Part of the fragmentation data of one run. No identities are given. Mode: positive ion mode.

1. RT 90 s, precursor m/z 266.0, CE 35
249.1:100

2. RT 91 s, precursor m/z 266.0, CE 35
249.1:100

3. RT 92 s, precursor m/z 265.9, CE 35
249.1:100

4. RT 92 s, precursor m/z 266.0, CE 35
249.2:100

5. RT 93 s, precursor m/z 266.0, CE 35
249.1:100

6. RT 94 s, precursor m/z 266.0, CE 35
249.0:100

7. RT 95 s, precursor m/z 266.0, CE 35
249.0:100

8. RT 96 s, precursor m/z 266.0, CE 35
249.1:100

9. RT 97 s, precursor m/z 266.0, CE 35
249.0:100

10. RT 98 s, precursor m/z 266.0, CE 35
249.1:100

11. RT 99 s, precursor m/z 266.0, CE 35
249.1:100

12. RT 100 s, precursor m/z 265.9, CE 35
249.1:100

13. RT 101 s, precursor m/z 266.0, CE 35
249.1:100

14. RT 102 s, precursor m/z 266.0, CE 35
249.1:100

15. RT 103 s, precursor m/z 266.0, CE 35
249.1:100

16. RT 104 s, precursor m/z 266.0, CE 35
249.2:100

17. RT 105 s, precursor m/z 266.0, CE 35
249.0:100

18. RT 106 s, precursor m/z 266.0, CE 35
249.0:100

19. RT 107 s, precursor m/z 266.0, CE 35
249.1:100

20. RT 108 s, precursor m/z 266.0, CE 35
249.1:100

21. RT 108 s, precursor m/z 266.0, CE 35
249.0:100

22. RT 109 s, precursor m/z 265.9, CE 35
249.0:100

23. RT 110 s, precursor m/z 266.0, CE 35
249.1:100

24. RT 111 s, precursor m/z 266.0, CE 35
249.0:100

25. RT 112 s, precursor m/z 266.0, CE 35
249.1:100

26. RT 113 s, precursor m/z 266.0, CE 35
249.0:100

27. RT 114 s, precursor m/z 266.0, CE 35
249.1:100

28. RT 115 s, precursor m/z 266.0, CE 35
249.1:100

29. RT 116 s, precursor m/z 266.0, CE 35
249.0:100

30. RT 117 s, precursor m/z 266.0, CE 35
249.1:100

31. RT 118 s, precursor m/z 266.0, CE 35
249.1:100

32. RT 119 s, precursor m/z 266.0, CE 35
249.1:100

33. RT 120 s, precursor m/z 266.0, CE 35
249.2:100

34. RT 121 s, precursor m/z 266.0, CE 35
249.1:100

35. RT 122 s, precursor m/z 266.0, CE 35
249.1:100

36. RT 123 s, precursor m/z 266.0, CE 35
249.0:100

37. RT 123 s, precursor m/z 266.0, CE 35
249.1:100

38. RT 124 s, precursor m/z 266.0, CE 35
249.1:100

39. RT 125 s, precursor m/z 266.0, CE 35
249.0:100

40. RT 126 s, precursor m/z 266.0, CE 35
249.1:100

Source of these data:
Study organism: Lotus japonicus
Instrument: LTQ-FT (Thermo Fisher Scientific)
This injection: ecotype: MG-20; tissue: leaf; organism: Lotus japonicus
Study: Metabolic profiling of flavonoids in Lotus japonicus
